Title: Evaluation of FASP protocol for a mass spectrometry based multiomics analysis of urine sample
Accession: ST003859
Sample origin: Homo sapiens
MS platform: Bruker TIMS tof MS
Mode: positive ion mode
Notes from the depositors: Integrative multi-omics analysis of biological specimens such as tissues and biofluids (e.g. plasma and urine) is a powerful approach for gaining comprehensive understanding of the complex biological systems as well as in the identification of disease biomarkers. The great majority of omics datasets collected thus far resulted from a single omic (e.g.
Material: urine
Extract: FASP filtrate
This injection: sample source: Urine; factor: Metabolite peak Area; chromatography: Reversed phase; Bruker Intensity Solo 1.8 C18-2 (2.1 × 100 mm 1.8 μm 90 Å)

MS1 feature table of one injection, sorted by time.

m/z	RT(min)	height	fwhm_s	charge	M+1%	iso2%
302.742	1.05	3.1e3	8	-	-	-
56.964	1.05	2.8e3	6	-	-	-
189.045	1.05	2.2e3	7	-	-	-
161.019	1.05	2.0e3	6	-	-	-
191.030	1.06	6.1e3	6	-	-	-
179.016	1.06	2.4e3	9	1	22	-
175.142	1.06	1.8e3	10	-	-	-
205.022	1.06	1.8e3	6	-	-	-
83.008	1.06	1.8e3	8	-	-	-
221.040	1.07	7.9e3	7	1	10	7
230.028	1.07	4.5e3	7	-	-	-
214.054	1.07	3.3e3	9	-	-	-
194.030	1.07	2.9e3	7	-	-	-
200.038	1.07	2.1e3	13	-	-	-
194.993	1.07	2.0e3	9	-	-	-
196.981	1.07	1.9e3	7	-	-	-
184.035	1.07	1.9e3	5	-	-	-
381.075	1.08	5.5e3	6	1	16	15
249.034	1.08	2.6e3	5	-	-	-
208.046	1.08	2.2e3	6	-	-	-
170.090	1.09	4.8e3	6	-	-	-
156.015	1.09	4.7e3	4	-	-	-
205.066	1.09	4.4e3	6	-	-	-
207.012	1.09	2.8e3	9	-	-	-
241.026	1.09	2.6e3	10	-	-	-
260.050	1.09	2.0e3	5	-	-	-
185.030	1.09	1.8e3	6	-	-	-
203.050	1.10	6.4e3	7	-	-	-
257.000	1.10	3.3e3	8	-	-	-
175.056	1.10	2.5e3	4	-	-	-
176.009	1.10	2.4e3	3	-	-	-
316.108	1.11	2.4e3	3	-	-	-
288.114	1.11	2.3e3	4	-	-	-
219.045	1.12	2.1e3	7	-	-	-
188.173	1.14	3.6e3	5	-	-	-
142.946	1.14	1.8e3	6	-	-	-
137.069	1.15	2.8e3	5	-	-	-
290.143	1.15	2.7e3	9	-	-	-
291.126	1.16	2.4e3	10	-	-	-
196.001	1.16	1.7e3	7	-	-	-
58.065	1.17	9.3e3	6	-	-	-
209.978	1.17	6.0e3	6	-	-	-
323.036	1.17	4.5e3	6	-	-	-
399.140	1.17	4.4e3	4	1	30	-
194.004	1.17	4.1e3	7	-	-	-
309.059	1.17	3.3e3	5	1	14	-
86.070	1.17	3.2e3	5	-	-	-
59.072	1.17	2.3e3	7	-	-	-
325.033	1.17	2.1e3	6	-	-	-
129.064	1.17	2.1e3	6	-	-	-
329.936	1.17	2.1e3	6	-	-	-
380.993	1.17	1.9e3	5	-	-	-
262.136	1.17	1.7e3	13	-	-	-
307.062	1.17	8.4e3	6	-	-	-
211.976	1.17	2.3e3	6	-	-	-
369.058	1.18	5.7e3	6	-	-	-
256.003	1.18	5.0e3	6	-	-	-
385.033	1.18	2.4e3	7	-	-	-
271.976	1.19	4.8e3	5	-	-	-
65.038	1.19	1.8e3	16	-	-	-
347.069	1.20	1.9e3	6	-	-	-
289.064	1.23	2.4e3	6	-	-	-
316.205	1.25	2.4e3	5	-	-	-
46.065	1.25	2.0e3	10	-	-	-
251.109	1.26	8.0e3	7	1	12	-
225.129	1.26	6.0e3	7	-	-	-
273.090	1.26	2.4e3	6	-	-	-
241.103	1.27	4.0e3	6	-	-	-
172.106	1.27	2.5e3	6	-	-	-
158.127	1.27	2.1e3	7	-	-	-
219.168	1.28	3.5e3	8	-	-	-
180.893	1.28	2.2e3	11	-	-	-
273.045	1.28	1.9e3	9	-	-	-
272.073	1.28	1.9e3	12	-	-	-
116.069	1.29	1.8e3	9	-	-	-
417.193	1.30	5.8e3	8	-	-	-
244.076	1.30	5.0e3	11	-	-	-
247.137	1.30	4.9e3	10	1	14	-
351.065	1.30	4.9e3	10	-	-	-
259.137	1.30	2.9e3	15	-	-	-
171.075	1.31	4.8e3	10	-	-	-
366.105	1.31	3.4e3	10	1	31	-
215.050	1.32	3.2e3	12	-	-	-
302.131	1.32	2.7e3	13	1	21	-
268.087	1.32	2.7e3	8	-	-	-
61.039	1.33	8.7e3	23	-	-	-
381.075	1.33	8.0e3	11	1	17	-
257.072	1.33	3.8e3	11	-	-	-
163.058	1.33	3.1e3	16	-	-	-
283.087	1.33	2.6e3	11	-	-	-
273.153	1.33	1.9e3	6	-	-	-
335.131	1.33	1.9e3	6	-	-	-
332.091	1.34	4.1e3	20	1	22	-
189.121	1.34	4.4e3	10	-	-	-
187.055	1.34	3.0e3	11	-	-	-
295.099	1.34	3.0e3	14	-	-	-
406.127	1.34	2.0e3	11	-	-	-
409.080	1.34	1.7e3	14	-	-	-
314.081	1.35	8.1e3	17	-	-	-
246.105	1.35	6.9e3	11	-	-	-
264.116	1.35	3.7e3	13	1	17	-
310.110	1.35	2.3e3	13	1	25	-
348.065	1.35	1.9e3	20	-	-	-
420.106	1.35	1.8e3	15	-	-	-
360.146	1.35	1.8e3	16	-	-	-
335.091	1.36	8.7e3	12	-	-	-
238.035	1.36	3.2e3	16	1	11	-
261.105	1.36	2.6e3	10	-	-	-
206.100	1.36	1.7e3	14	-	-	-
243.095	1.37	7.7e3	12	1	15	-
227.061	1.37	2.5e3	10	-	-	-
260.017	1.37	2.3e3	8	-	-	-
453.120	1.38	6.1e3	12	1	31	-
198.085	1.38	4.1e3	10	-	-	-
379.080	1.38	3.7e3	16	-	-	-
330.055	1.38	3.4e3	13	-	-	-
267.072	1.39	2.8e3	7	-	-	-
110.058	1.39	2.2e3	10	-	-	-
342.172	1.39	2.0e3	5	1	25	-
158.911	1.39	1.8e3	17	-	-	-
380.114	1.40	2.4e3	19	-	-	-
330.129	1.40	2.1e3	8	-	-	-
589.141	1.41	3.9e3	14	-	-	-
656.193	1.41	2.2e3	20	-	-	-
263.084	1.42	4.6e3	15	1	13	-
285.066	1.42	2.1e3	14	-	-	-
251.097	1.43	6.1e3	11	1	17	-
197.051	1.43	4.3e3	11	1	12	-
247.090	1.43	3.3e3	18	-	-	-
284.082	1.43	2.6e3	15	-	-	-
222.094	1.43	1.7e3	9	-	-	-
132.064	1.44	5.4e3	12	-	-	-
176.101	1.45	6.3e3	7	-	-	-
292.100	1.45	4.7e3	27	-	-	-
325.109	1.45	3.3e3	22	1	27	-
205.080	1.45	2.4e3	14	1	20	-
258.142	1.47	4.9e3	6	-	-	-
262.100	1.47	3.7e3	14	-	-	-
454.150	1.47	2.0e3	26	-	-	-
236.995	1.47	1.8e3	9	-	-	-
286.089	1.48	6.3e3	10	1	21	-
697.219	1.48	3.9e3	14	1	36	-
349.064	1.48	3.3e3	12	-	-	-
291.065	1.48	1.7e3	21	-	-	-
281.071	1.48	1.7e3	8	-	-	-
675.237	1.49	5.7e3	21	-	-	-
320.105	1.49	3.5e3	15	1	19	-
201.157	1.49	2.3e3	8	-	-	-
170.090	1.51	6.2e3	10	1	12	-
124.085	1.51	9.4e3	10	-	-	-
215.014	1.51	8.2e3	15	1	8	-
248.110	1.51	8.0e3	12	-	-	-
81.044	1.51	3.8e3	6	-	-	-
263.994	1.51	3.2e3	14	1	15	-
83.059	1.51	2.7e3	8	-	-	-
204.084	1.51	2.4e3	32	-	-	-
80.049	1.51	1.7e3	6	-	-	-
219.081	1.52	3.0e3	11	-	-	-
676.241	1.52	2.2e3	21	1	29	-
527.152	1.52	2.0e3	15	1	34	-
224.986	1.52	1.9e3	17	-	-	-
55.053	1.52	1.8e3	7	-	-	-
267.105	1.53	2.2e3	8	-	-	-
213.104	1.54	6.1e3	10	-	-	-
143.116	1.54	5.4e3	9	1	15	-
194.090	1.54	3.3e3	10	-	-	-
174.085	1.54	2.3e3	11	-	-	-
175.069	1.54	1.9e3	11	-	-	-
341.097	1.55	4.2e3	12	-	-	-
303.115	1.55	2.6e3	10	-	-	-
130.084	1.55	2.5e3	18	-	-	-
300.115	1.55	2.0e3	12	-	-	-
152.965	1.55	1.8e3	15	-	-	-
225.084	1.56	1.7e3	9	-	-	-
166.095	1.57	5.4e3	9	1	14	-
204.140	1.58	7.6e3	9	-	-	-
161.127	1.58	3.1e3	9	1	12	-
257.147	1.58	1.8e3	10	-	-	-
318.126	1.59	2.7e3	10	-	-	-
256.090	1.60	7.5e3	11	1	15	-
378.110	1.60	2.2e3	16	-	-	-
275.066	1.60	1.8e3	14	-	-	-
173.090	1.62	2.7e3	8	-	-	-
231.095	1.64	3.3e3	13	-	-	-
246.142	1.64	1.8e3	13	-	-	-
277.089	1.65	8.1e3	10	1	18	-
301.147	1.65	2.8e3	10	-	-	-
203.032	1.66	2.4e3	12	-	-	-
181.051	1.67	6.9e3	10	1	14	-
163.040	1.68	2.0e3	6	-	-	-
257.109	1.69	3.1e3	17	-	-	-
98.095	1.69	2.6e3	19	-	-	-
175.142	1.71	4.4e3	8	-	-	-
56.049	1.71	3.6e3	27	-	-	-
219.157	1.71	2.7e3	7	-	-	-
265.082	1.71	4.7e3	16	-	-	-
126.090	1.71	3.2e3	12	-	-	-
67.053	1.71	2.0e3	7	-	-	-
258.106	1.72	3.3e3	10	-	-	-
69.033	1.72	3.2e3	16	-	-	-
